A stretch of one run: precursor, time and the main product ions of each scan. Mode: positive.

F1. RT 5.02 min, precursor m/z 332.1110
strong (>30%): 149.0622
medium (5-30%): 105.0354 140.0165 150.0656 177.0317
weak (<5%): 332.1095

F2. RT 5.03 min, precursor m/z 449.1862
strong (>30%): 449.1860
medium (5-30%): 333.0994 447.2438 447.2765
weak (<5%): 99.0460 105.0355 109.1054 149.0611 149.0969 163.0769 193.1227 197.0143 209.0843 215.0255 227.1306 229.0731 247.0926 249.1113 261.1111 327.1473 333.2103 351.2183

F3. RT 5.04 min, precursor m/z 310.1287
strong (>30%): 116.0181 166.9591
medium (5-30%): 71.0153 100.0237 118.0343 184.9693

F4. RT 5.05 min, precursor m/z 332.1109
strong (>30%): 149.0619
medium (5-30%): 105.0348 140.0157 150.0652 177.0315

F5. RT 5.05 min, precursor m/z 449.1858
strong (>30%): 449.1861
medium (5-30%): 333.1000
weak (<5%): 125.0976 139.1140 149.0629 163.0787 203.1271 227.1333 233.0829 241.1453 245.1428 327.1445 334.1034 447.2426 447.2803

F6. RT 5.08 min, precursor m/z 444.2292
strong (>30%): 149.0615
medium (5-30%): 105.0354 125.0973 145.0506 150.0666 159.0703 163.0788 193.0878 233.0812 261.1142 333.0992
weak (<5%): 163.1122 227.1319 285.0614

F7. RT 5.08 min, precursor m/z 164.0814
strong (>30%): 105.0362
medium (5-30%): 77.0407 84.9611 95.0505 106.0467

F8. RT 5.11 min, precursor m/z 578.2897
strong (>30%): 261.1128 337.1100
medium (5-30%): 143.0873 157.1053 159.1188 183.1186 201.1308 202.1352 261.1547 262.1164 338.1123 365.1414 366.1452 463.2025 523.2216 575.3295
weak (<5%): 95.0503

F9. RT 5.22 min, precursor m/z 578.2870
strong (>30%): 261.1122 337.1074
medium (5-30%): 143.0869 159.1194 183.1182 201.1293 219.1394 233.0789 261.1499 262.1153 321.1709 338.1102 365.1393 463.1980 463.2742 523.2205 575.3210
weak (<5%): 131.0872 157.1010 339.1117 437.2579 576.3289

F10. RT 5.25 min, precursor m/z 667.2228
strong (>30%): 337.1075 353.1033
medium (5-30%): 227.1436 335.1875 335.2213 338.1096 354.1060 489.2114 549.2363 609.2573
weak (<5%): 185.1326 287.1658 610.2635

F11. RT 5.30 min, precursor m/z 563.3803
strong (>30%): 563.3806
medium (5-30%): 561.3448
weak (<5%): 125.0971 163.0745 183.1151 201.1289 213.1115 215.0254 227.1300 233.0829 261.1099 313.0959 323.0834 323.1824 337.1059 341.0917 351.1896 353.1021 369.1922 371.1811 421.1966 447.2765

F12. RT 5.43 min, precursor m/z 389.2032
strong (>30%): 105.0704 140.0059 149.0109 154.0033 163.0084 182.0342 208.9967 210.0653 219.0547 237.0652 265.0612 306.9986 321.1240 363.0623
medium (5-30%): 114.0084 190.9866 191.0396 201.0440 238.0956 288.9888 303.1125 345.0513

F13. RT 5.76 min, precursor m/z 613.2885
strong (>30%): 227.1267 425.1833 613.2878
medium (5-30%): 125.0957 149.0585 189.1081 235.0835 245.0664 263.0786 301.0932 302.1021 337.1050 365.1305 373.1999 415.1708 426.1859 443.1911 453.1784 454.1822 471.1851 551.2420 611.3057

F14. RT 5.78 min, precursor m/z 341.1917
strong (>30%): 105.0337 163.0753
medium (5-30%): 95.0854 106.0385 149.0608 150.9826 164.0783 215.0203 341.1926
weak (<5%): 93.0700 133.1005 137.0584 145.1006 339.1099

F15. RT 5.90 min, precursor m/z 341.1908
strong (>30%): 105.0330 163.0738 341.1911
medium (5-30%): 106.0364 164.0776 269.1318 285.1284
weak (<5%): 123.0785 150.1262 197.0102 215.0219 339.1071

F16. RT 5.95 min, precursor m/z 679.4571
strong (>30%): 679.4556
medium (5-30%): 337.0998 365.1329
weak (<5%): 125.0961 143.0840 149.0588 163.0724 184.0724 199.1497 227.1261 335.2149 338.1072 363.1181 364.1214 365.2305 366.1368 367.1393 367.2062 677.3213 677.3777 677.4321

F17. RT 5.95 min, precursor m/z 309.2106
strong (>30%): 150.1266
medium (5-30%): 93.0546 94.0646 105.0327 107.0830 123.0810 133.0988 137.0952 151.1111 151.1293 192.1765 193.1192 263.2109 309.2137
weak (<5%): 95.0868 97.0634 109.0995 127.1083 135.1167 145.0995 147.0783 147.1150

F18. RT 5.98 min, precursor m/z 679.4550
strong (>30%): 337.1017 365.1327 679.4556
medium (5-30%): 338.1067 363.1175 366.1361
weak (<5%): 365.2252 367.1394 677.4340

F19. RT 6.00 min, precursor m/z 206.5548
strong (>30%): 105.0339 178.9982 197.0107
medium (5-30%): 95.0499 106.0368 150.9815 160.9882 168.9949

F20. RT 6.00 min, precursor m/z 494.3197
strong (>30%): 105.0327 149.0582 184.0713 334.0933 475.1024
medium (5-30%): 150.0614 197.0102 215.0204 267.0512 285.0618 335.0960 371.0767 389.0873 476.1056
weak (<5%): 106.0359 178.9996

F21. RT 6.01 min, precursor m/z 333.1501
strong (>30%): 149.0580
medium (5-30%): 105.0328 150.0615

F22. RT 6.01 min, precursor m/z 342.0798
strong (>30%): 105.0329 149.0583
medium (5-30%): 106.0359 150.0617 150.9823 163.0733 168.9923 195.0080 212.9816 220.9871 230.9934 238.9983 283.0229
weak (<5%): 77.0395 95.0484 194.9721 257.0094 265.0093

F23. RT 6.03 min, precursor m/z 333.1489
strong (>30%): 149.0580
medium (5-30%): 105.0327 150.0615

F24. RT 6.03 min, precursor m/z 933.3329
strong (>30%): 619.2191 620.2221
medium (5-30%): 469.0428 621.2213 637.2291

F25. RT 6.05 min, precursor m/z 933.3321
strong (>30%): 619.2184 620.2216
medium (5-30%): 469.0413 621.2202 637.2283
weak (<5%): 638.2311

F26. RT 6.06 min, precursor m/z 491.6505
strong (>30%): 105.0325 149.0579 334.0926
medium (5-30%): 150.0613 197.0095 215.0198 267.0504 285.0611 335.0951 371.0763 389.0862 475.1012 476.1051

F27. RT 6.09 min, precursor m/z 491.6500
strong (>30%): 105.0323 149.0577 334.0924
medium (5-30%): 150.0612 197.0092 215.0194 267.0509 285.0609 335.0954 371.0755 389.0860 475.1005 476.1038

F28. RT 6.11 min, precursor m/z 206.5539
strong (>30%): 105.0336 178.9983 197.0087
medium (5-30%): 77.0381 95.0486 116.9983 150.9825 160.9892 180.0024 184.0012
weak (<5%): 93.0688 106.0363 168.9918 198.0128

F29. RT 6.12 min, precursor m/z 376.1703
strong (>30%): 149.0577
medium (5-30%): 105.0325 150.0611

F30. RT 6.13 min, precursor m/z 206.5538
strong (>30%): 105.0326 178.9980 197.0095
medium (5-30%): 77.0385 95.0479 150.9803 160.9902 198.0136
weak (<5%): 116.9991 184.0012 201.0016 202.0133

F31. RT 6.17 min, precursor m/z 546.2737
strong (>30%): 337.0990 361.2677
medium (5-30%): 149.0571 203.1753 233.0749 338.0998 362.2723 543.3250
weak (<5%): 105.0321 119.0838 133.0993 147.1126

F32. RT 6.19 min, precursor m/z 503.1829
strong (>30%): 149.0570
medium (5-30%): 105.0320 150.0605
weak (<5%): 193.0823

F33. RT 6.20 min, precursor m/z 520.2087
strong (>30%): 149.0570 184.0698
medium (5-30%): 105.0318 150.0604 193.0825 337.2683
weak (<5%): 337.1216

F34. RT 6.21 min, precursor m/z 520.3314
strong (>30%): 184.0696
medium (5-30%): 149.0567 185.0727
weak (<5%): 124.9974

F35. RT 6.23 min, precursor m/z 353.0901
strong (>30%): 233.0730
medium (5-30%): 79.0530 95.0839 105.0322 136.9949 149.0548 164.9911 215.0174 234.0782 296.2560 337.2056 351.2022
weak (<5%): 93.0699 95.0471 99.0792 119.0478 128.1430 140.1053 247.0797

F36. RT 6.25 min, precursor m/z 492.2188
strong (>30%): 105.0313 149.0571 334.0905
medium (5-30%): 106.0354 150.0597 178.9986 197.0077 215.0202 267.0497 285.0591 326.1581 335.0920 355.2087 371.0743 373.2192 389.0849 475.0986 476.1003 489.3347
weak (<5%): 184.0709 490.3105

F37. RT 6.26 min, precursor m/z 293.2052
strong (>30%): 151.1081 215.0192 293.2054
medium (5-30%): 95.0472 105.0323 121.0617 133.0972 145.0955 152.1117 165.1233 177.1255 178.9965 197.0075
weak (<5%): 81.0693 93.0692 95.0831 105.0683 107.0827 109.0998 135.1164 149.0919 179.1386

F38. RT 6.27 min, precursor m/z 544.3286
strong (>30%): 184.0698 337.0978
medium (5-30%): 233.0733
weak (<5%): 185.0721

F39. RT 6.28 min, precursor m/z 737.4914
strong (>30%): 737.4893
medium (5-30%): 734.3078
weak (<5%): 133.0835 143.1039 149.0556 157.0992 271.1530 295.1407 296.1431 337.1010 421.1645 421.2183 423.1956 425.2422 494.2275 554.2474 613.2702 614.2642 674.2845 675.2829 735.3160 735.4240

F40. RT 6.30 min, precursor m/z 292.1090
strong (>30%): 105.0320 151.1087 197.0082 215.0181
medium (5-30%): 95.0492 101.0217 109.0635 121.0626 156.9785 160.9863 174.9875 178.9972 192.9986 211.0071 216.0199 231.0505 233.0291 233.0644 247.0798 249.0592 267.0472 285.0589

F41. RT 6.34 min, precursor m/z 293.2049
strong (>30%): 105.0319 178.9973 197.0087 215.0182 293.2054
medium (5-30%): 93.0679 95.0481 95.0846 101.0211 121.0640 136.9279 151.1076 156.9756 160.9859 165.0013 174.9866 192.9983 216.0201 249.0600 267.0457 275.1463 285.0577

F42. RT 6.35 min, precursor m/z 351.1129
strong (>30%): 351.1123
medium (5-30%): 89.0570 105.0322 109.0635 109.0992 119.0454 133.0853 149.0564 151.1078 178.9959 195.1174 215.0182 249.0592 275.1495 349.1902

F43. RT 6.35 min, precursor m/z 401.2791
strong (>30%): 401.2792
medium (5-30%): 345.1371
weak (<5%): 105.0313 149.0563 197.0079 215.0174 271.0681 275.1512 285.0589 289.0740 293.1538 346.1360 399.3000

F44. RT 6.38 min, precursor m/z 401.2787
strong (>30%): 401.2790
medium (5-30%): 345.1367
weak (<5%): 105.0323 149.0566 163.0731 179.0023 215.0185 271.0637 275.1483 289.0753 346.1395

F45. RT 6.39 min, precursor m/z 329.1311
strong (>30%): 105.0317 119.0467 149.0561 163.0720
medium (5-30%): 164.0757
weak (<5%): 150.0598

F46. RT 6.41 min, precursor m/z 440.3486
strong (>30%): 89.0567 105.0307 133.0828 149.0551 152.9928 177.1081 180.9856 233.0661 381.1818 423.3174
medium (5-30%): 85.0984 141.0517 162.9752 195.1174 197.0085 215.0149 239.1406 282.0729 283.1684 334.0889 399.0664 417.0801

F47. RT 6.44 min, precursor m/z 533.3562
strong (>30%): 149.0562 533.3560
medium (5-30%): 105.0312 150.0599 193.0809 531.3523

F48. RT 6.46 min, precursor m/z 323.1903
strong (>30%): 136.9962
medium (5-30%): 109.0022 155.0066

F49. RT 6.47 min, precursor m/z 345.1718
strong (>30%): 105.0313 163.0704 289.1100 345.1720
medium (5-30%): 164.0761 215.0385 233.0473 290.1162
weak (<5%): 106.0355 158.9815

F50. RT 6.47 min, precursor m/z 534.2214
strong (>30%): 149.0559
medium (5-30%): 105.0315 150.0595 193.0804

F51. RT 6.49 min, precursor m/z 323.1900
strong (>30%): 136.9962
medium (5-30%): 109.0020 155.0060
weak (<5%): 211.0673

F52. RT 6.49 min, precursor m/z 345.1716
strong (>30%): 105.0311 163.0713 289.1125 345.1712
medium (5-30%): 106.0335 149.0556 164.0731 233.0505 290.1131
weak (<5%): 163.0288 178.9937 215.0382

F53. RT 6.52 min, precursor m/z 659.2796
strong (>30%): 337.0956 345.1722 347.1507
medium (5-30%): 235.0271 291.0879 338.0976 346.1742 348.1524
weak (<5%): 133.0827

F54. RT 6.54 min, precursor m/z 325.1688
strong (>30%): 98.9819 138.9754 156.9851
medium (5-30%): 110.9810 136.9952 213.0465 215.0184
weak (<5%): 155.0061

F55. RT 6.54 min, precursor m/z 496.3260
strong (>30%): 184.0677
medium (5-30%): 86.0956 104.1044 124.9979 185.0709 261.1041 496.3271
weak (<5%): 313.2675

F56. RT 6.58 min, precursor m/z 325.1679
strong (>30%): 98.9820 105.0308 136.9957 138.9752 156.9851
medium (5-30%): 95.0846 107.0813 109.0030 110.9813 155.0057 197.0058 213.0455 215.0157 243.0535

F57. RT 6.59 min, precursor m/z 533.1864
strong (>30%): 105.0305 163.0703 362.1174 503.1237 504.1276
medium (5-30%): 106.0337 164.0739 197.0065 215.0163 363.1200 399.0998 505.1288 521.1335
weak (<5%): 359.0703

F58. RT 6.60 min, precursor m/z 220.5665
strong (>30%): 105.0309 178.9958 197.0061 215.0159
medium (5-30%): 77.0380 95.0475 116.9971 150.9794 160.9857 168.9892 198.0109 216.0183
weak (<5%): 184.0003 212.9780

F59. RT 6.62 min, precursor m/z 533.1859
strong (>30%): 105.0305 163.0703 362.1168 503.1234 504.1266
medium (5-30%): 106.0339 164.0737 178.9960 197.0056 215.0157 363.1197 399.1005 505.1283 521.1331
weak (<5%): 359.0685 522.1390

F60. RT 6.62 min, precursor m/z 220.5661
strong (>30%): 105.0315 150.9793 178.9950 197.0057 215.0163
medium (5-30%): 77.0374 95.0472 106.0350 132.9673 160.9871 168.9899 216.0174
weak (<5%): 219.0051

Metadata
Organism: Homo sapiens
MS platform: maXis
Preparation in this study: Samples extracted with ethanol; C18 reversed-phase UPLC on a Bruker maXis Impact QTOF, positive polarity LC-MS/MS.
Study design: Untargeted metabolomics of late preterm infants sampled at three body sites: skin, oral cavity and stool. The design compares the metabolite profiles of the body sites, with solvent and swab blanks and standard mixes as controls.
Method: C18 RP-UPLC maXis Impact positive mode
Clinical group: healthy late preterm infant
Material: oral cavity swab
Keywords: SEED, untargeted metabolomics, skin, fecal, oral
